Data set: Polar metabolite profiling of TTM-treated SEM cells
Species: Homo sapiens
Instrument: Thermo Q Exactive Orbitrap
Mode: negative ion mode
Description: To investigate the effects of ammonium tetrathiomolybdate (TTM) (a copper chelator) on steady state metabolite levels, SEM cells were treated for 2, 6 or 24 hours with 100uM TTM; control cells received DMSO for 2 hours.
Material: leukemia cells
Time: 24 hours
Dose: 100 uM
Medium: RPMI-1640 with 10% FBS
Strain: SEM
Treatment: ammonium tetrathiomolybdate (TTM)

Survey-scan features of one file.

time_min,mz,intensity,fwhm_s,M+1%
11.74,191.036,2.8e5,16,-
11.76,110.970,1.1e6,39,-
11.76,236.041,8.0e5,15,-
11.76,220.950,4.8e5,9,-
11.76,300.075,2.3e5,25,-
11.78,282.956,3.2e5,20,-
11.78,207.051,3.0e5,37,-
11.78,124.040,2.2e5,187,-
11.80,482.960,2.2e6,19,-
11.80,321.007,7.9e5,25,-
11.80,338.072,3.2e5,29,-
11.80,98.967,2.3e5,39,-
11.82,200.965,1.3e6,37,-
11.82,349.903,2.1e5,12,-
11.84,425.093,6.9e5,15,-
11.84,288.036,6.9e5,27,-
11.84,363.093,6.0e5,13,-
11.85,313.003,2.5e6,153,-
11.85,442.016,4.0e5,19,-
11.85,231.050,3.9e5,13,-
11.85,185.009,3.4e5,18,-
11.85,240.998,3.0e5,18,-
11.85,140.983,2.4e5,20,-
11.85,247.056,2.4e5,7,-
11.85,211.971,2.2e5,27,-
11.85,371.025,2.0e5,18,-
11.85,228.998,2.0e5,8,-
11.85,436.073,1.9e5,8,-
11.87,138.970,1.8e6,12,-
11.87,209.975,9.5e5,26,-
11.87,235.009,5.8e5,22,-
11.87,170.993,4.9e5,9,-
11.87,264.035,4.9e5,16,-
11.87,447.077,3.5e5,28,-
11.87,246.061,3.3e5,21,-
11.87,392.083,3.2e5,26,-
11.87,483.964,2.5e5,20,-
11.87,269.942,2.3e5,14,-
11.87,383.083,2.0e5,8,-
11.89,312.942,2.9e5,27,-
11.89,333.082,2.3e5,35,-
11.91,96.960,1.6e6,6,-
11.91,191.012,3.3e5,8,-
11.93,333.046,1.6e6,129,-
11.93,278.051,1.1e6,23,-
11.93,214.035,1.0e6,16,-
11.93,336.093,4.1e5,13,-
11.93,142.014,3.2e5,12,-
11.93,281.996,3.0e5,18,-
11.93,297.046,2.7e5,57,-
11.93,370.078,2.3e5,20,-
11.93,394.991,2.3e5,21,-
11.95,251.040,1.8e6,21,10
11.95,198.004,1.4e6,38,-
11.95,380.083,1.3e6,16,16
11.95,312.007,6.9e5,83,-
11.95,208.937,3.3e5,12,-
11.95,328.979,2.9e5,11,-
11.95,269.040,2.2e5,28,-
11.97,186.004,5.7e5,19,-
11.97,118.942,3.0e5,14,-
11.97,257.981,2.3e5,7,-
11.99,96.960,2.2e6,7,-
11.99,174.040,9.4e5,15,-
11.99,234.025,6.1e5,20,-
11.99,270.938,5.3e5,36,-
11.99,274.056,5.2e5,20,-
11.99,243.050,3.5e5,43,-
11.99,206.038,3.4e5,42,-
11.99,319.066,3.4e5,55,-
11.99,216.909,3.4e5,8,-
11.99,287.004,3.1e5,19,-
12.01,318.046,1.7e6,18,12
12.01,282.993,8.6e5,72,-
12.01,311.004,6.7e5,18,-
12.01,339.056,5.6e5,23,-
12.01,200.997,2.0e5,27,-
12.03,271.009,3.4e6,18,11
12.03,288.949,2.4e6,31,-
12.03,335.061,1.2e6,43,10
12.03,287.953,6.5e5,32,-
12.03,189.040,4.6e5,22,-
12.03,246.025,3.3e5,13,-
12.03,204.023,3.3e5,14,-
12.03,265.056,3.0e5,51,-
12.03,275.022,2.9e5,15,-
12.03,289.949,2.6e5,33,-
12.03,322.077,2.4e5,33,-
12.03,109.029,2.0e5,26,-
12.05,394.975,3.1e5,8,-
12.05,259.008,2.0e5,45,-
12.07,173.009,2.3e6,20,8
12.07,481.976,7.8e5,18,-
12.07,247.045,7.4e5,41,-
12.07,366.927,5.0e5,33,-
12.07,160.061,3.6e5,16,-
12.07,270.010,2.8e5,24,-
12.07,221.019,2.5e5,32,-
12.09,131.035,1.5e6,19,-
12.11,366.067,8.6e5,19,-
12.11,226.035,3.6e5,21,-
12.11,142.051,2.1e5,34,-
12.13,208.018,3.2e5,26,-
12.13,334.040,2.5e5,13,-
12.13,183.012,2.1e5,25,-
12.15,244.046,3.2e6,16,11
12.15,110.024,5.8e5,40,-
12.15,329.062,3.1e5,19,-
12.15,145.050,3.0e5,133,-
12.15,328.013,2.0e5,19,-
12.17,338.988,1.3e6,28,-
12.17,316.067,2.0e5,33,-
12.19,210.004,2.5e5,20,-
12.21,235.045,2.8e6,18,8
12.21,184.025,1.1e6,46,-
12.21,421.062,1.0e6,40,-
12.21,231.014,6.3e5,26,-
12.21,507.079,5.1e5,21,-
12.21,294.993,5.0e5,31,-
12.23,310.988,4.3e5,24,-
12.23,191.028,2.4e5,15,-
12.25,111.008,1.8e6,28,-
12.25,263.040,1.4e6,31,-
12.25,360.970,3.8e5,39,-
12.25,420.078,2.8e5,35,-
12.25,119.035,2.1e5,26,-
12.27,197.009,2.4e6,18,12
12.27,157.014,1.2e6,20,-
12.27,453.088,1.1e6,33,20
12.27,390.981,9.9e5,53,16
12.27,372.970,3.0e5,14,-
12.27,388.965,3.0e5,12,-
12.27,262.953,2.4e5,21,-
12.28,278.015,1.9e6,22,11
12.28,277.019,9.6e5,19,-
12.28,198.040,6.1e5,74,-
12.28,296.025,5.8e5,20,-
12.28,450.088,2.3e5,35,-
12.30,157.050,2.2e5,74,-
12.32,154.014,1.7e6,42,-
12.32,353.072,1.5e6,21,13
12.32,302.051,1.0e6,20,-
12.32,155.035,6.7e5,16,-
12.32,277.056,3.5e5,24,-
12.32,465.088,3.4e5,20,-
12.32,389.985,3.0e5,42,-
12.32,251.029,2.9e5,14,-
12.32,286.056,2.5e5,51,-
12.32,298.056,2.0e5,64,-
12.34,338.044,9.0e5,14,-
12.34,289.056,5.6e5,38,-
12.36,245.030,3.1e6,19,10
12.36,215.019,1.8e6,16,11
12.36,375.057,1.3e6,46,16
12.36,206.030,4.6e5,27,-
12.36,417.067,4.1e5,113,-
12.36,197.976,3.4e5,20,-
12.36,477.087,3.4e5,32,-
12.36,122.991,2.5e5,41,-
12.36,439.073,2.5e5,103,-
12.36,382.062,1.9e5,11,-
12.38,246.990,1.5e6,5,-
12.38,285.025,6.5e5,29,-
12.38,322.980,2.4e5,148,-
12.38,138.985,1.9e5,8,-
12.40,286.919,1.4e6,39,-
12.40,410.093,8.0e5,20,-
12.40,357.046,7.4e5,98,-
12.40,259.045,6.8e5,52,-
12.40,297.025,5.0e5,111,-
12.40,269.030,3.8e5,122,-
12.40,143.035,2.6e5,71,-
12.40,344.062,2.6e5,88,-
12.40,151.993,2.3e5,21,-
12.40,248.973,2.2e5,52,-
12.40,74.025,1.9e5,38,-
12.40,142.014,1.9e5,8,-
12.42,237.025,2.4e6,14,8
12.42,197.996,4.2e5,20,-
12.42,198.986,3.3e5,19,-
12.42,108.992,3.3e5,24,-
12.42,230.030,3.0e5,21,-
12.42,167.035,2.2e5,38,-
12.42,268.046,2.1e5,28,-
12.42,349.077,2.1e5,32,-
12.42,215.056,1.9e5,13,-
12.44,288.917,5.8e5,38,-
12.44,108.004,4.7e5,26,-
12.44,204.015,4.5e5,13,-
12.44,386.072,3.3e5,21,-
12.44,314.051,2.7e5,92,-
12.44,432.078,2.3e5,79,-
12.44,332.062,2.3e5,65,-
12.44,154.965,2.3e5,11,-
12.44,193.007,2.2e5,61,-
12.46,177.004,2.2e6,13,-
12.46,136.994,5.3e5,22,-
12.46,279.052,3.2e5,9,-
12.46,360.038,2.3e5,14,-
12.46,135.986,2.3e5,13,-
